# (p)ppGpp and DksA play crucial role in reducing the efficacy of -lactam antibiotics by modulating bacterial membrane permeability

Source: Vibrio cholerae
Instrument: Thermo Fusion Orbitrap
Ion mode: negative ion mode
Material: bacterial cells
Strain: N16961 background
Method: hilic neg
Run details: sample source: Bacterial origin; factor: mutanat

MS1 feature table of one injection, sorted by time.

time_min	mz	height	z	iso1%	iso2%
7.29	260.9760	2.8e4	-	-	-
7.29	600.9707	2.4e4	-	-	-
7.29	587.4766	2.2e4	-	-	-
7.29	966.9602	1.9e4	-	-	-
7.29	200.9725	1.6e4	-	-	-
7.29	658.9762	1.2e4	-	-	-
7.32	282.9580	4.9e4	-	-	-
7.32	714.9548	3.5e4	-	-	-
7.32	528.9850	3.4e4	-	-	-
7.32	796.9577	3.4e4	-	-	-
7.32	884.9571	3.1e4	-	-	-
7.32	504.9717	2.0e4	-	-	-
7.32	363.9855	1.9e4	-	-	-
7.32	100.0095	1.8e4	-	-	-
7.32	126.9834	1.5e4	-	-	-
7.35	825.9763	5.3e4	-	-	-
7.35	194.9887	5.0e4	-	-	-
7.35	872.0379	4.6e4	-	-	-
7.35	446.9821	4.4e4	-	-	-
7.35	579.9665	4.0e4	-	-	-
7.35	304.9579	3.9e4	-	-	-
7.35	866.9780	3.5e4	-	-	-
7.35	830.9487	3.5e4	-	-	-
7.35	721.9599	3.2e4	-	-	-
7.35	628.4780	3.2e4	2	46	-
7.35	837.9571	2.9e4	-	-	-
7.35	647.9721	2.9e4	-	-	-
7.35	878.9608	2.8e4	-	-	-
7.35	682.9737	2.4e4	-	-	-
7.35	960.9636	2.4e4	-	-	-
7.35	729.9756	2.3e4	-	-	-
7.35	225.1108	2.3e4	-	-	-
7.35	621.4698	2.3e4	-	-	-
7.35	769.0100	2.2e4	-	-	-
7.35	446.9640	2.2e4	-	-	-
7.35	767.9802	2.2e4	-	-	-
7.35	628.9654	2.1e4	-	-	-
7.35	538.9652	2.1e4	-	-	-
7.35	534.4937	2.1e4	-	-	-
7.35	316.9842	2.1e4	-	-	-
7.35	886.4670	2.0e4	-	-	-
7.35	598.9551	1.9e4	-	-	-
7.35	927.4697	1.8e4	-	-	-
7.35	518.9675	1.8e4	-	-	-
7.35	744.4748	1.7e4	-	-	-
7.35	904.9860	1.3e4	-	-	-
7.35	329.9882	1.1e4	-	-	-
7.38	594.9900	5.5e4	2	61	-
7.38	575.4956	5.5e4	-	-	-
7.38	912.9521	4.4e4	-	-	-
7.38	364.9609	4.4e4	-	-	-
7.38	553.9882	4.3e4	2	71	-
7.38	691.4926	4.3e4	-	-	-
7.38	166.9937	3.5e4	-	-	-
7.38	606.9711	3.4e4	-	-	-
7.38	773.4952	3.4e4	-	-	-
7.38	553.0119	3.3e4	-	-	-
7.38	803.9626	3.2e4	-	-	-
7.38	802.9536	2.9e4	-	-	-
7.38	688.9740	2.9e4	-	-	-
7.38	996.9912	2.8e4	-	-	-
7.38	348.9662	2.7e4	-	-	-
7.38	790.0344	2.7e4	-	-	-
7.38	610.9884	2.6e4	-	-	-
7.38	995.0429	2.5e4	-	-	-
7.38	994.9551	2.4e4	-	-	-
7.38	484.9776	2.4e4	-	-	-
7.38	942.9990	2.4e4	-	-	-
7.38	609.4890	2.2e4	-	-	-
7.38	546.9628	2.0e4	-	-	-
7.38	763.4626	1.9e4	2	120	-
7.38	884.5205	1.8e4	-	-	-
7.38	913.5407	1.5e4	-	-	-
7.38	692.9914	1.5e4	-	-	-
7.41	751.4821	5.2e4	2	69	-
7.41	862.5071	4.6e4	2	60	-
7.41	784.9747	4.5e4	2	50	-
7.41	577.0100	4.2e4	-	-	-
7.41	545.9726	3.9e4	-	-	-
7.41	567.9858	3.8e4	-	-	-
7.41	732.4941	3.8e4	-	-	-
7.41	645.0164	3.6e4	-	-	-
7.41	632.9520	3.2e4	-	-	-
7.41	967.9683	3.1e4	-	-	-
7.41	797.5437	3.1e4	-	-	-
7.41	843.5185	3.0e4	-	-	-
7.41	961.5503	2.7e4	-	-	-
7.41	691.2093	2.6e4	-	-	-
7.41	802.5174	2.3e4	-	-	-
7.41	528.9672	2.1e4	-	-	-
7.41	143.9912	2.0e4	-	-	-
7.44	792.4842	5.2e4	-	-	-
7.44	907.9797	4.4e4	-	-	-
7.44	673.0285	4.4e4	-	-	-
7.44	966.0211	4.3e4	-	-	-
7.44	831.0359	4.3e4	-	-	-
7.44	897.5307	4.2e4	-	-	-
7.44	879.5473	3.7e4	-	-	-
7.44	932.5287	3.7e4	-	-	-
7.44	973.5308	3.6e4	-	-	-
7.44	944.5103	3.5e4	2	73	-
7.44	814.4970	3.5e4	-	-	-
7.44	756.0404	3.3e4	-	-	-
7.44	561.9813	3.2e4	-	-	-
7.44	838.5456	3.1e4	-	-	-
7.44	82.0032	3.1e4	-	-	-
7.44	895.0198	3.0e4	-	-	-
7.44	679.0102	2.9e4	-	-	-
7.44	512.9869	2.7e4	-	-	-
7.44	978.0014	2.6e4	-	-	-
7.44	705.9860	2.4e4	-	-	-
7.44	650.4908	2.3e4	-	-	-
7.44	337.2360	1.9e4	-	-	-
7.44	617.2248	1.8e4	-	-	-
7.44	127.0187	1.6e4	-	-	-
7.44	496.0097	1.5e4	-	-	-
7.44	594.9759	1.4e4	-	-	-
7.47	813.0160	5.3e4	-	-	-
7.47	918.9801	4.6e4	-	-	-
7.47	634.9940	4.4e4	-	-	-
7.47	664.9841	4.1e4	-	-	-
7.47	716.9975	3.3e4	-	-	-
7.47	512.9722	2.0e4	-	-	-
7.47	397.9755	1.7e4	-	-	-
7.53	582.9802	2.3e4	-	-	-
7.53	84.9905	2.1e4	-	-	-
7.53	248.9868	1.7e4	-	-	-
7.53	182.0128	1.7e4	-	-	-
7.56	142.9959	4.2e4	-	-	-
7.56	368.9768	3.7e4	-	-	-
7.56	204.9707	3.5e4	-	-	-
7.56	286.9738	2.9e4	-	-	-
7.56	548.9571	2.0e4	-	-	-
7.56	614.9290	9.9e3	-	-	-
7.56	264.9709	9.3e3	-	-	-
7.59	344.9584	4.7e4	-	-	-
7.59	384.9509	2.0e4	-	-	-
7.59	466.9541	1.9e4	-	-	-
7.59	566.9229	1.1e4	-	-	-
7.59	648.9262	8.8e3	-	-	-
7.59	524.9127	8.1e3	-	-	-
7.59	450.9226	8.1e3	-	-	-
7.59	460.9587	6.8e3	-	-	-
7.59	120.9486	5.7e3	-	-	-
7.59	404.9144	5.1e3	-	-	-
7.62	125.0430	2.6e4	-	-	-
7.62	302.9479	1.6e4	-	-	-
7.62	458.9669	1.5e4	-	-	-
7.62	482.9280	1.0e4	-	-	-
7.62	232.9755	9.9e3	-	-	-
7.62	484.9195	9.8e3	-	-	-
7.62	622.9158	9.5e3	-	-	-
7.62	646.9341	9.1e3	-	-	-
7.62	248.9396	9.1e3	-	-	-
7.62	418.3258	8.7e3	-	-	-
7.62	368.9196	7.6e3	-	-	-
7.62	630.9030	7.3e3	-	-	-
7.62	622.8898	6.2e3	-	-	-
7.62	466.8964	5.6e3	-	-	-
7.62	204.9133	5.2e3	-	-	-
7.62	500.9516	4.9e3	-	-	-
7.62	322.9112	4.9e3	-	-	-
7.65	116.9284	2.4e4	-	-	-
7.65	442.9355	1.9e4	-	-	-
7.65	320.9141	1.5e4	-	-	-
7.65	118.9516	1.4e4	-	-	-
7.65	119.9468	1.2e4	-	-	-
7.65	400.9249	1.2e4	-	-	-
7.65	564.9311	1.1e4	-	-	-
7.65	146.9659	9.9e3	-	-	-
7.65	442.9094	8.6e3	-	-	-
7.65	298.9318	8.2e3	-	-	-
7.65	564.8736	7.5e3	-	-	-
7.65	580.9053	7.3e3	-	-	-
7.65	380.9349	5.5e3	-	-	-
7.68	220.9446	2.4e4	-	-	-
7.68	74.9617	1.2e4	-	-	-
7.68	500.8939	1.2e4	-	-	-
7.68	548.8997	7.3e3	-	-	-
7.68	360.9067	7.0e3	-	-	-
7.68	664.9005	7.0e3	-	-	-
7.68	524.8557	6.7e3	-	-	-
7.68	278.9034	6.6e3	-	-	-
7.68	606.8585	6.3e3	-	-	-
7.68	502.8911	5.5e3	-	-	-
7.68	646.8768	5.4e3	-	-	-
7.68	264.9534	5.1e3	-	-	-
7.68	584.8944	5.0e3	-	-	-
7.68	622.8330	4.6e3	-	-	-
7.71	376.9637	2.2e4	-	-	-
7.71	402.9170	1.2e4	-	-	-
7.71	582.8970	1.1e4	-	-	-
7.71	332.0592	1.1e4	-	-	-
7.71	540.8291	8.2e3	-	-	-
7.71	302.8905	7.8e3	-	-	-
7.71	540.8867	7.6e3	-	-	-
7.71	376.8805	7.6e3	-	-	-
7.71	384.8935	6.1e3	-	-	-
7.71	556.8605	5.4e3	-	-	-
7.71	580.8478	5.1e3	-	-	-
